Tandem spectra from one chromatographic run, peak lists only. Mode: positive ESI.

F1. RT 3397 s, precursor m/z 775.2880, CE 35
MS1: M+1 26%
271.0512,598
272.1533,438
273.1930,47
433.1328,218
434.1407,225
447.2318,65
568.3008,69
591.3157,105
595.1285,163
609.4109,229
612.1947,142
613.3308,125
626.7143,64
627.3967,554
638.2249,58
639.3865,263
644.3306,62
645.2216,528
696.8960,48
699.4364,216
721.3148,330
724.3477,72
725.2732,388
738.4059,160
739.3267,999
743.2081,606
756.6622,358
757.4114,938

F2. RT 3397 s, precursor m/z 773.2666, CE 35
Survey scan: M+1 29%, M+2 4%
271.1416,999
313.1281,26
433.1042,564
611.3310,153
625.2846,32
643.7637,31
755.3882,46

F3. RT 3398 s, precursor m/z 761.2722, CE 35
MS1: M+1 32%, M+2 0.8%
527.3160,29
567.3979,29
595.3281,91
596.4363,38
613.3428,573
614.3029,201
631.2103,225
632.3100,69
685.3920,42
725.3551,481
726.3734,203
743.3043,999
744.4049,317

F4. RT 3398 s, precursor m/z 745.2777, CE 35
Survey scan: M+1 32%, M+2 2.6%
493.2594,22
579.3585,31
597.3165,424
598.2977,124
615.2459,157
616.3931,33
651.2811,26
669.3616,29
709.3861,56
727.2929,999
728.3012,268

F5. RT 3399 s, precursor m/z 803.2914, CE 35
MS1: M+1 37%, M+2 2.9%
259.2249,30
275.2734,52
277.2081,39
347.1915,82
381.2347,22
455.2524,21
477.2581,31
491.3452,81
493.3065,38
509.3787,68
527.3963,31
551.3089,22
579.3102,113
597.3207,63
636.4193,47
637.4047,196
654.3377,180
655.2982,999
672.3814,101
673.2797,235
709.4112,42
726.0630,23
727.3732,62
766.3910,24
767.4261,106
784.2475,190
785.3777,700

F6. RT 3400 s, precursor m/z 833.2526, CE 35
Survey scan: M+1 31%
271.0588,616
433.0489,95
475.1899,32
519.1552,999
585.2766,41
703.3197,25
800.2894,22
801.2010,22
815.2709,28

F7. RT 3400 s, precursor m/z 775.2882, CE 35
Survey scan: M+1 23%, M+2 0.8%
271.1417,328
272.2253,187
433.1799,109
434.1559,176
567.3068,61
568.2845,89
577.2266,55
591.2516,73
595.3165,250
609.2631,169
612.5156,69
613.2778,103
627.2016,519
638.5695,65
639.3236,394
644.6519,99
645.3612,425
699.3862,222
720.7205,95
721.4357,151
724.4385,95
725.4312,373
738.1360,88
739.2167,644
742.4556,216
743.3689,685
756.5732,291
757.2892,999

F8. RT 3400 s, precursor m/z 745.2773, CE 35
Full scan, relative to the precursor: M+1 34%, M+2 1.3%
493.3250,21
579.3207,22
597.2844,432
598.2863,97
615.2476,136
616.2987,28
651.2943,31
669.3558,23
709.3210,36
727.2697,999
728.3511,192

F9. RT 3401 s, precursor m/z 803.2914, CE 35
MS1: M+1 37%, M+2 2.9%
275.2407,43
277.0663,34
347.2211,100
455.2643,21
491.1854,82
492.1971,22
493.4428,21
509.3050,93
527.3641,20
551.3079,29
569.3851,20
579.2903,124
580.2881,41
597.2946,43
598.2099,22
637.3419,191
638.3685,76
655.3126,999
656.3721,460
673.2338,407
674.3007,134
709.4278,43
727.2542,86
728.3786,42
767.3577,152
768.4025,69
785.3132,825
786.3058,403

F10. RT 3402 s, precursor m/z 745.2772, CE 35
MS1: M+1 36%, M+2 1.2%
449.3611,30
493.3363,32
579.3397,31
596.5760,85
597.3132,518
614.4071,43
615.3198,127
651.3708,46
669.3857,27
709.4047,28
726.4880,225
727.3138,999

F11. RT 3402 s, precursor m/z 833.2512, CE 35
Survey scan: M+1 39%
271.0674,594
433.1096,95
475.1027,22
519.1298,999
585.3444,49
800.2013,22
815.4083,24

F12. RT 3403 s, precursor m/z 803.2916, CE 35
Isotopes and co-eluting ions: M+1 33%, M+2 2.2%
259.1597,46
275.2157,53
277.2153,26
347.2241,85
380.9724,21
455.2223,41
459.3328,25
491.4158,69
493.4090,42
509.2688,80
511.2346,28
527.3886,22
551.4300,41
578.4845,32
579.3339,121
597.2368,68
636.3585,57
637.4141,184
654.3206,231
655.4228,999
672.4476,112
673.3674,264
709.3735,66
727.3438,69
766.4321,45
767.4544,143
784.3793,337
785.4180,863

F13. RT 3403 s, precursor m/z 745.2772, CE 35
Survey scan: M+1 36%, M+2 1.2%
493.2813,26
597.2874,425
598.3907,58
615.2661,122
651.3613,30
669.3707,20
709.3155,23
727.2791,999
728.3321,137

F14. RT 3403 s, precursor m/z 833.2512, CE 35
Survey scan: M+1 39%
271.0600,529
272.1443,43
433.1000,76
475.1113,26
519.1727,999
520.1846,105
585.2402,42
815.2259,24

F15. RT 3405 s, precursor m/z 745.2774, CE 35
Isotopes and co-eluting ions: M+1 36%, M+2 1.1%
449.2886,28
493.2666,38
579.3664,26
596.5287,91
597.3151,537
614.5284,42
615.3312,107
651.3762,44
669.3748,24
709.4292,21
726.4974,242
727.2948,999

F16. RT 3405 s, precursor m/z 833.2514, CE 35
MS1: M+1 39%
271.0946,586
433.1351,81
475.1756,25
519.1782,999
585.2728,47

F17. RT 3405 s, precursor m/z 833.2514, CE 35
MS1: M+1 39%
271.0714,525
272.2118,33
433.1049,70
475.2339,25
519.1436,999
520.1332,90
585.3076,40
815.2523,28

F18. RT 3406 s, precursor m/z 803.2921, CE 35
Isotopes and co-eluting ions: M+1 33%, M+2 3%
275.2521,58
277.1421,36
347.1950,76
455.3137,24
491.2867,52
493.3310,28
509.3530,74
579.2980,102
597.2771,28
636.5684,34
637.4697,211
654.3424,167
655.3028,945
671.7179,43
672.4125,100
673.3255,297
709.4265,54
726.3828,33
727.4406,57
767.4800,95
784.4000,313
785.4088,999

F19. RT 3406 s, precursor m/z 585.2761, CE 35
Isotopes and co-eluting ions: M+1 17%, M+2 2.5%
423.3120,999
430.2656,20
437.3434,39
441.1161,153
455.3720,152
509.2933,102
566.4985,102
567.3399,175

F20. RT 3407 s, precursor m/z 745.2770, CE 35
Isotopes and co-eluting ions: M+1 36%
449.2590,31
493.2801,36
579.4813,24
596.4990,75
597.3475,546
614.3317,29
615.3325,112
651.3618,41
669.3793,26
726.4625,222
727.3142,999

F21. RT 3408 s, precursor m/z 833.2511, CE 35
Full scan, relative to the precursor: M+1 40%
271.0687,496
272.1775,23
433.2416,77
475.1927,24
519.1705,999
520.2548,58
585.3380,48
815.2707,21

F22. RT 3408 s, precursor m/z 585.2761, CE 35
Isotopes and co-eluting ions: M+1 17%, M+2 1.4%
261.1609,30
405.3250,30
423.2961,999
437.3246,52
441.2261,162
455.2045,200
509.3685,110
566.5073,107
567.4178,216

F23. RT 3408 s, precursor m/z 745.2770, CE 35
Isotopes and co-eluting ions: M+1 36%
597.4362,90
598.3271,369
599.3250,108
615.4698,30
616.3243,80
617.3358,28
652.2568,31
728.2672,999
729.3608,274

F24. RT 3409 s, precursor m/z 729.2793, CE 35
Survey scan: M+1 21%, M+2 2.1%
419.2853,272
453.3388,219
553.3943,72
581.3770,99
598.3315,65
599.3132,87
653.4965,22
710.5002,249
711.3916,999

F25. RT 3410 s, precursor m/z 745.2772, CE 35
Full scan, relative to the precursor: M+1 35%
597.3196,73
598.3251,367
599.2781,135
615.3400,22
616.3091,92
617.4149,30
652.3591,27
728.3009,999
729.2703,253

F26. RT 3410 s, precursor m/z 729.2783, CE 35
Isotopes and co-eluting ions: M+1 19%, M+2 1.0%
419.2855,486
453.3082,211
553.2982,70
580.7371,29
581.4603,89
598.3489,59
599.3474,69
710.3036,191
711.3796,999

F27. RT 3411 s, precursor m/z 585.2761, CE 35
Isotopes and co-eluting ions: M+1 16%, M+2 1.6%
405.3275,46
415.3159,25
423.2336,999
430.2341,22
437.3305,59
441.2991,128
454.3557,24
455.3773,191
508.6673,23
509.3489,135
549.3569,23
566.3752,192
567.3939,403

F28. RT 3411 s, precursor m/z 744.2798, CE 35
433.2162,29
445.2541,35
449.1020,31
595.3008,390
596.2849,421
597.3123,111
613.2481,285
614.3011,144
615.2399,24
650.3543,25
667.3552,67
668.3661,33
725.2641,886
726.2695,999

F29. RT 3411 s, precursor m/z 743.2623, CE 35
433.2579,26
445.1650,54
465.3099,22
491.2361,22
568.2548,22
595.2641,569
596.4175,28
613.1487,307
649.1577,23
667.3509,72
724.5580,223
725.2910,999

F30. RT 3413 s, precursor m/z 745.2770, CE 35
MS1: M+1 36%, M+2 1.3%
597.4299,89
598.3480,342
599.2963,129
615.4256,26
616.2896,94
617.3785,33
652.3050,28
670.3128,24
728.2902,999
729.2599,262

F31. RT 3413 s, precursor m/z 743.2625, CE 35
433.3409,20
595.2089,549
612.6249,24
613.3096,142
667.3173,65
724.4116,180
725.2769,999

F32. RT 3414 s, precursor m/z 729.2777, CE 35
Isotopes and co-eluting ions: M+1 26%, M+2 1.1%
301.2963,50
419.2512,999
453.3083,93
553.5239,26
581.4288,122
598.2136,31
599.1982,100
611.3991,71
653.2607,36
710.3146,83
711.3453,480

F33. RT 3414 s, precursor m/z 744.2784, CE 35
595.3436,401
596.3227,288
597.3046,82
613.2009,129
614.2933,66
649.3060,23
650.4196,22
667.3666,40
668.3894,26
725.2313,999
726.2335,741

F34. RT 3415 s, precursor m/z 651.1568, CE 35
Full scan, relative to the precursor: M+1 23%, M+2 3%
271.0917,999
403.2653,25
433.0964,47
475.1128,37
519.1276,647
565.2750,61

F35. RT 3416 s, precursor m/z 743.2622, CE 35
433.2919,23
594.5034,54
595.3690,508
612.6033,27
613.2841,90
649.3875,22
667.5195,39
724.4276,203
725.2629,999

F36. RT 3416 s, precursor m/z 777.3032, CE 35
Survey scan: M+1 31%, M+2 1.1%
628.4077,25
629.4097,60
640.3712,23
646.4464,21
647.2551,34
726.2173,23
744.2966,46
758.4706,258
759.4078,999

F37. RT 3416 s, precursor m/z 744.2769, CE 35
595.3380,416
596.3421,226
597.3051,67
613.2999,116
614.3090,53
667.3194,38
668.4251,23
725.2891,999
726.2891,611

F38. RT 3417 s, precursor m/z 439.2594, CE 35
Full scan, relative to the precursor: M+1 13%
365.1229,20
393.2809,20
421.2704,999

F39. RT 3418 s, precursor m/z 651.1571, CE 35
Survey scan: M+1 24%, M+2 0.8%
271.0880,999
403.2517,24
433.2667,59
475.2314,38
519.1122,664
565.1686,63

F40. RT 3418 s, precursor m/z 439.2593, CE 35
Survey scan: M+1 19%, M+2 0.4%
421.2977,999

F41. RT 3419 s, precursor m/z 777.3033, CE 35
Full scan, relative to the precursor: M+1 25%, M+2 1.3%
629.3984,55
640.3200,52
647.3925,38
726.2939,24
727.3952,21
744.3144,45
745.3914,23
758.2531,169
759.2908,999

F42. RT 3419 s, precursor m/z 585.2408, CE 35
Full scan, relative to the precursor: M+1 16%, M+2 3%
275.2286,27
397.2755,21
405.2439,76
412.3084,31
415.2997,79
423.2768,200
429.2518,23
430.2889,63
437.1948,85
455.2955,99
508.6667,25
509.3666,126
548.4734,42
549.3112,42
566.3249,782
567.3488,999

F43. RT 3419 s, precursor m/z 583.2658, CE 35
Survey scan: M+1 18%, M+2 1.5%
411.3201,78
429.2850,184
505.3990,28
529.4039,22
547.3606,70
564.5376,203
565.4655,999

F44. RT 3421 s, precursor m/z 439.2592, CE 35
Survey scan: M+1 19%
421.2879,999

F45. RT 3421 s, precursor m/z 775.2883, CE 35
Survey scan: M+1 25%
509.4525,26
513.1941,29
523.1718,23
541.2554,30
567.2432,21
568.2114,103
569.4125,36
573.3962,25
577.3885,26
591.0883,22
595.2416,131
609.3493,100
613.3105,71
626.7066,35
627.3851,230
638.1822,68
639.3632,680
645.0870,360
697.3061,26
699.1889,108
721.3298,64
724.6334,89
725.3597,364
739.0828,246
742.1768,111
743.2618,999
756.4576,161
757.4160,673

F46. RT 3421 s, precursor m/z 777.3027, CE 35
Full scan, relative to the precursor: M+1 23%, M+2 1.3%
611.3198,23
629.2877,66
640.3412,71
641.4348,28
646.4638,30
647.3959,48
726.2518,39
727.3585,26
740.3052,22
744.2500,101
745.3520,31
758.2612,162
759.3486,999

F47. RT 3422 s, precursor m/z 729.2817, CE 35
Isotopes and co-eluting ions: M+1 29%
301.2964,48
419.3309,999
420.3681,194
581.3015,101
582.3832,37
599.2285,86
611.3373,77
653.2963,32
711.3947,48

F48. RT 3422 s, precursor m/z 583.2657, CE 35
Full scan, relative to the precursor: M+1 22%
411.3204,80
429.2773,182
487.4106,20
505.3148,45
523.2853,21
547.3955,63
564.4590,193
565.3459,999

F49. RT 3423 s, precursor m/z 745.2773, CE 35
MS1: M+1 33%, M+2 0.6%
493.2430,22
579.2921,28
597.3229,441
598.4015,106
615.2761,229
616.2639,53
651.2974,25
669.4046,38
709.3163,33
727.2990,999
728.2817,210

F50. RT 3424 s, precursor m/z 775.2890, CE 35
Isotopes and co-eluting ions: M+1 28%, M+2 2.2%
343.4200,22
567.2873,22
568.3403,40
595.2458,75
609.3661,74
613.3022,61
626.4698,22
627.3836,179
638.5076,88
639.3547,400
644.8321,82
645.4976,146
699.4597,56
721.3614,71
724.3766,24
725.3187,303
739.3631,150
742.2629,119
743.3578,999
756.3830,94
757.3092,411

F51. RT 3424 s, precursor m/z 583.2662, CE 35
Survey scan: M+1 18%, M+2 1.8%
411.2814,97
429.2012,224
435.2452,21
505.4174,24
547.4141,63
564.3345,173
565.3388,999

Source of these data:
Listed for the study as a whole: Petroselinum crispum, blank sample
Mass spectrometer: LTQ-FT (Thermo Fisher Scientific)
This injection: tissue: root; organism: Petroselinum crispum; treatment: cultivation shelf grown, 15N labeled
Data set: LC-MS analysis of parsley
